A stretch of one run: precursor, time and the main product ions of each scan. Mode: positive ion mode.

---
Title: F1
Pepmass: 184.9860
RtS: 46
mz_values: [97.968,98.969,104.979,113.962,114.958,115.964,116.970,117.959,117.979,118.966,126.963,131.972,132.968,139.987,140.996,141.960,142.961,143.960,145.927,148.967,159.971,159.995,160.972,161.972,163.965,179.960,179.982,181.971]
intensity_values: [170,435,131,145,202,315,461,172,218,236,147,186,127,157,134,435,603,379,261,134,338,140,637,1000,193,140,454,163]

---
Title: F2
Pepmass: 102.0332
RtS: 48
mz_values: [82.974,85.119,88.025,97.027]
intensity_values: [594,1000,942,957]

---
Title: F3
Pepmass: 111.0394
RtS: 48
mz_values: [87.005,96.009,97.029,99.014,102.038,105.016,108.930,109.045]
intensity_values: [1000,766,857,1000,987,727,208,948]

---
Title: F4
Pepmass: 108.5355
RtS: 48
mz_values: [82.073,87.002,90.951,97.515,98.239,98.465,98.512,98.619,98.633,98.775]
intensity_values: [130,301,155,127,130,217,1000,163,33,73]

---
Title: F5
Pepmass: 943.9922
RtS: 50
mz_values: [302.929,374.810,382.835,441.910,521.832,558.555,583.815,592.904,609.285,613.843,618.738,661.740,664.735,672.972,711.564,711.819,727.514,781.111,842.396,936.678,940.137,940.313,941.881,943.989]
intensity_values: [169,221,105,90,217,22,198,131,139,127,176,146,154,97,112,105,135,210,116,49,101,86,52,1000]

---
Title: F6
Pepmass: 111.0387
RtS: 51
mz_values: [78.000,79.018,86.979,87.003,94.027,96.089,96.987,99.012,100.034,105.016,111.038]
intensity_values: [522,964,398,1000,442,94,268,507,457,457,471]

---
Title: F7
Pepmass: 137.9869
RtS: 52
mz_values: [110.062,114.973,126.030]
intensity_values: [939,773,1000]

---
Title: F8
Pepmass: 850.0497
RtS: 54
mz_values: [236.951,243.936,248.915,271.045,319.928,335.940,359.951,431.938,433.774,451.942,471.963,559.316,563.976,591.908,616.989,655.964,675.961,677.016,747.032,764.763,791.843,796.757,806.951,807.994,808.166,808.981,809.043,850.044]
intensity_values: [205,197,306,166,140,157,253,183,227,144,135,162,114,179,153,135,140,157,162,162,127,122,223,1000,179,157,122,306]

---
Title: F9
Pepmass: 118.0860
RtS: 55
mz_values: [89.059,100.949,118.084]
intensity_values: [458,325,1000]

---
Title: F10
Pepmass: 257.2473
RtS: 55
mz_values: [136.115,139.114,150.146,162.010,175.111,179.170,182.160,204.127,219.075,234.010,239.159]
intensity_values: [77,103,333,333,1000,51,169,77,338,226,313]

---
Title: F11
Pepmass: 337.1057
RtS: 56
mz_values: [111.080,142.889,176.984,228.124,231.067,277.829,322.201,326.777,337.106]
intensity_values: [246,257,315,449,300,225,353,128,1000]

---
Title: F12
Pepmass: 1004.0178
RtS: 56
mz_values: [80.952,83.019,178.886,357.071,357.864,389.127,397.144,413.946,438.961,484.890,534.735,538.244,544.966,606.022,648.972,673.771,768.202,903.872,911.994,922.012,943.982,945.011,945.979,947.514,958.204]
intensity_values: [423,372,95,328,44,423,263,182,182,285,226,503,175,277,241,234,102,307,321,66,1000,453,161,168,197]

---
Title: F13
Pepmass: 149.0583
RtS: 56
mz_values: [105.032,127.014,131.001,132.011]
intensity_values: [689,852,1000,951]

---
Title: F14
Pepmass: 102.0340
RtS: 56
mz_values: [79.018,84.957,85.066,88.024,88.077]
intensity_values: [1000,932,438,740,753]

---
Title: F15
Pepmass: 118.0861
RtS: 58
mz_values: [101.353,118.085]
intensity_values: [273,1000]

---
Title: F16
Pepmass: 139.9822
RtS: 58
mz_values: [81.033,98.983,102.972,113.963,120.986,121.030,121.058,123.077,130.994,139.981]
intensity_values: [284,256,200,298,302,219,246,191,144,1000]

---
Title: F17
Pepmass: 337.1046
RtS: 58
mz_values: [107.067,194.986,211.061,234.202,236.880,251.167,256.103,270.933,295.029,296.900,298.145,303.233,335.258]
intensity_values: [1000,910,612,164,179,866,567,492,254,731,821,612,851]

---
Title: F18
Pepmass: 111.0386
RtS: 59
mz_values: [87.000,88.020,97.029,99.012,102.028,108.019]
intensity_values: [542,792,771,781,198,1000]

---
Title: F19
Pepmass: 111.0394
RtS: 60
mz_values: [87.005,88.023,96.007,98.022,98.959,99.009,99.948,100.873,101.073]
intensity_values: [1000,906,953,516,266,984,406,250,453]

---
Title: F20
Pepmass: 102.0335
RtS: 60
mz_values: [79.017,84.974,88.023,97.028]
intensity_values: [582,488,1000,589]

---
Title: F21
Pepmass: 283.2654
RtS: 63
mz_values: [85.102,113.058,236.874,239.202,239.799,267.167]
intensity_values: [1000,460,504,407,150,372]

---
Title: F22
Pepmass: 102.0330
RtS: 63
mz_values: [79.020,84.959,88.022,91.026,97.028,100.036]
intensity_values: [333,194,1000,299,328,378]

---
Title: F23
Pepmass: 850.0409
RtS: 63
mz_values: [192.891,198.892,236.954,249.902,257.935,316.962,363.736,369.984,449.958,471.958,488.688,545.959,583.949,594.798,596.414,650.486,675.966,790.159,791.193,795.527,804.676,806.380,807.075,808.001,809.021,809.984,812.285,827.838]
intensity_values: [217,250,283,261,278,261,228,267,244,206,267,206,222,233,355,256,272,306,272,378,222,244,339,1000,355,294,261,200]

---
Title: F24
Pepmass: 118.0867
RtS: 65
mz_values: [99.948,118.087]
intensity_values: [266,1000]

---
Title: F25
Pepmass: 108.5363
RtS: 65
mz_values: [87.005,89.960]
intensity_values: [1000,867]

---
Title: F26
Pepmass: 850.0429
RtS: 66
mz_values: [229.920,236.954,245.936,317.890,323.680,337.939,367.103,373.391,379.017,419.990,453.935,474.740,481.966,482.014,555.810,572.857,590.921,644.942,652.857,675.971,676.013,713.767,806.494,807.997,809.025,815.160,850.050]
intensity_values: [403,302,269,335,121,383,228,242,309,228,269,215,356,255,235,262,188,255,188,396,329,262,396,1000,376,74,443]

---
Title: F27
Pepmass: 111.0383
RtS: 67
mz_values: [79.022,88.024,89.020,96.009,97.031,107.015,108.015]
intensity_values: [590,1000,441,638,677,354,599]

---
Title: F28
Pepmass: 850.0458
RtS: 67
mz_values: [164.918,171.995,256.972,302.929,319.942,324.936,348.970,362.032,402.909,411.946,431.963,437.296,451.946,469.957,523.946,543.960,564.065,675.970,676.968,693.874,707.693,717.867,757.151,808.001,808.988,809.958,848.401,850.043]
intensity_values: [404,544,360,246,272,474,333,377,491,377,351,342,456,324,351,412,456,772,395,447,377,412,316,825,860,307,404,1000]

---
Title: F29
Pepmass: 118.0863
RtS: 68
mz_values: [117.054,117.093,118.087,118.121]
intensity_values: [189,58,1000,247]

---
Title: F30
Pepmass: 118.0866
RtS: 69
mz_values: [100.022,107.520,118.088]
intensity_values: [320,135,1000]

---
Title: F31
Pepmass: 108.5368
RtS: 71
mz_values: [88.023,99.001,99.015]
intensity_values: [1000,613,226]

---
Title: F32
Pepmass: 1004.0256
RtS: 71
mz_values: [129.052,587.187,608.903,653.182,656.825,664.879,677.973,746.087,750.960,877.053,931.016,935.613,938.912,942.876,943.992,944.109,944.997,945.588,948.096,976.289,976.562,981.974]
intensity_values: [318,358,252,430,212,40,238,285,139,132,212,113,285,219,1000,159,205,305,152,73,126,79]

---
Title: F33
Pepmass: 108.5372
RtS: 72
mz_values: [82.995,87.002,96.011,97.515,98.512]
intensity_values: [137,281,244,438,1000]

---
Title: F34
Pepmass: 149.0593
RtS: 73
mz_values: [88.952,132.002,137.037,149.060]
intensity_values: [692,1000,769,677]

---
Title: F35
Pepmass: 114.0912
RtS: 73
mz_values: [113.060,113.966,114.092,114.332]
intensity_values: [332,337,1000,125]

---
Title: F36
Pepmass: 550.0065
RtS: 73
mz_values: [96.046,115.959,166.943,180.925,209.974,236.960,239.919,261.068,262.077,267.018,295.146,314.207,325.990,330.167,335.969,336.935,389.833,431.962,449.009,485.854,492.241,505.334,516.112,526.995,527.505,529.480,532.182,538.493]
intensity_values: [507,373,407,260,413,420,253,247,420,233,320,433,400,340,320,220,327,333,220,300,320,287,373,1000,387,353,347,273]

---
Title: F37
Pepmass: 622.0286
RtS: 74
mz_values: [154.995,227.925,248.976,254.931,269.976,303.154,333.198,351.969,356.962,373.952,378.104,380.834,382.948,393.961,414.957,419.766,426.809,428.820,430.856,476.891,562.060,562.150,565.563,606.134,622.026]
intensity_values: [39,387,161,181,368,181,258,232,168,135,303,226,232,161,290,368,252,174,39,174,161,65,264,284,1000]

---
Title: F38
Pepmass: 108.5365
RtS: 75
mz_values: [87.005,88.606,90.954,96.005,97.511,98.511]
intensity_values: [188,159,343,217,188,1000]

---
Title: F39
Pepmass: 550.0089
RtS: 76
mz_values: [115.958,133.978,228.914,246.929,259.951,266.907,301.919,310.921,321.929,341.978,358.093,370.971,383.239,403.025,405.499,421.221,437.234,440.820,462.868,464.217,470.974,493.914,526.492,526.996,534.013,537.087,537.487,538.147]
intensity_values: [818,391,518,300,464,509,327,409,336,245,446,446,345,200,509,509,309,646,264,318,382,364,155,1000,427,373,282,236]

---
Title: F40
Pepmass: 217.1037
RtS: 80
mz_values: [105.032,125.987,129.070,162.005,190.960,192.946,199.100,217.104]
intensity_values: [437,513,420,361,504,462,386,1000]

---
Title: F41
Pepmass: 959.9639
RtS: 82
mz_values: [187.006,229.923,248.920,319.942,341.269,366.143,484.120,554.011,622.805,633.872,643.024,703.864,711.946,797.082,806.330,814.944,818.694,822.293,858.017,890.005,902.031,903.029,957.987,958.008,958.081,959.965]
intensity_values: [514,262,439,178,393,112,393,355,262,243,477,56,206,262,580,421,122,271,243,421,318,299,383,280,131,1000]

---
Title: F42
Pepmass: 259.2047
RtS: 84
mz_values: [125.987,155.964,173.081,175.111,176.113,181.981,183.176,189.129,200.933,213.012,218.957,219.046,242.897,245.114,245.164,245.204,247.016,259.208]
intensity_values: [269,195,389,1000,792,262,81,376,235,356,242,490,128,60,235,128,262,960]

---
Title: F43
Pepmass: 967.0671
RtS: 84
mz_values: [197.088,294.238,296.934,324.929,386.922,483.014,545.950,564.972,584.800,616.712,677.942,706.989,727.084,790.031,820.772,902.037,922.011]
intensity_values: [391,161,130,323,81,149,366,273,366,360,130,230,329,161,242,236,1000]

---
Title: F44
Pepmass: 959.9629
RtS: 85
mz_values: [291.170,318.113,337.101,411.059,426.066,443.018,522.000,529.141,557.127,563.046,580.112,585.387,618.832,645.830,665.381,788.423,825.957,893.864,941.911,958.008,959.963]
intensity_values: [94,225,236,79,162,199,126,241,267,131,157,183,225,225,99,31,105,157,178,257,1000]

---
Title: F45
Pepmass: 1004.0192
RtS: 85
mz_values: [373.280,403.676,417.062,450.924,472.054,508.741,562.716,570.709,594.774,640.969,713.910,734.081,740.786,810.909,811.113,811.526,921.993,926.835,928.470,943.978,944.102,944.219,944.949,945.002,945.092,956.445]
intensity_values: [326,31,270,249,228,176,57,233,311,218,57,264,280,280,155,98,176,176,130,1000,233,192,119,394,176,104]

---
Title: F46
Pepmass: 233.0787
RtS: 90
mz_values: [173.076,189.042,190.963,215.054,217.152,233.078]
intensity_values: [214,303,190,196,286,1000]

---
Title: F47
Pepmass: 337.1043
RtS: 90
mz_values: [163.814,218.085,243.036,297.243,319.267,335.204,337.106]
intensity_values: [50,92,234,130,138,255,1000]

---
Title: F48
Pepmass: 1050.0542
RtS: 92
mz_values: [114.099,125.030,129.052,130.065,131.090,132.116,342.917,496.994,540.511,541.010,557.184,593.035,770.011,771.843,773.872,827.747,901.990,905.989,907.198,920.956,943.999,944.977,945.044,952.110,994.987,1005.960,1006.969,1029.986]
intensity_values: [233,436,985,1000,323,564,233,256,391,323,361,323,301,241,316,233,376,211,293,241,256,248,474,361,241,406,286,271]

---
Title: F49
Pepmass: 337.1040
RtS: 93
mz_values: [132.963,151.112,181.024,213.878,226.018,248.901,273.959,277.309,313.204,335.164,337.106]
intensity_values: [231,246,333,92,292,200,169,31,236,128,1000]

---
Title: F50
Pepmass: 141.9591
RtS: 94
mz_values: [79.988,82.022,83.022,97.070,113.967,122.975,123.088]
intensity_values: [208,433,1000,533,433,383,450]

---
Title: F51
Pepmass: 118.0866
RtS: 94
mz_values: [99.044,118.087]
intensity_values: [169,1000]

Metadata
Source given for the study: Homo sapiens
Instrument: maXis
Material: personal beauty product
Method: UPLC-Q-TOF maXis positive mode
Study: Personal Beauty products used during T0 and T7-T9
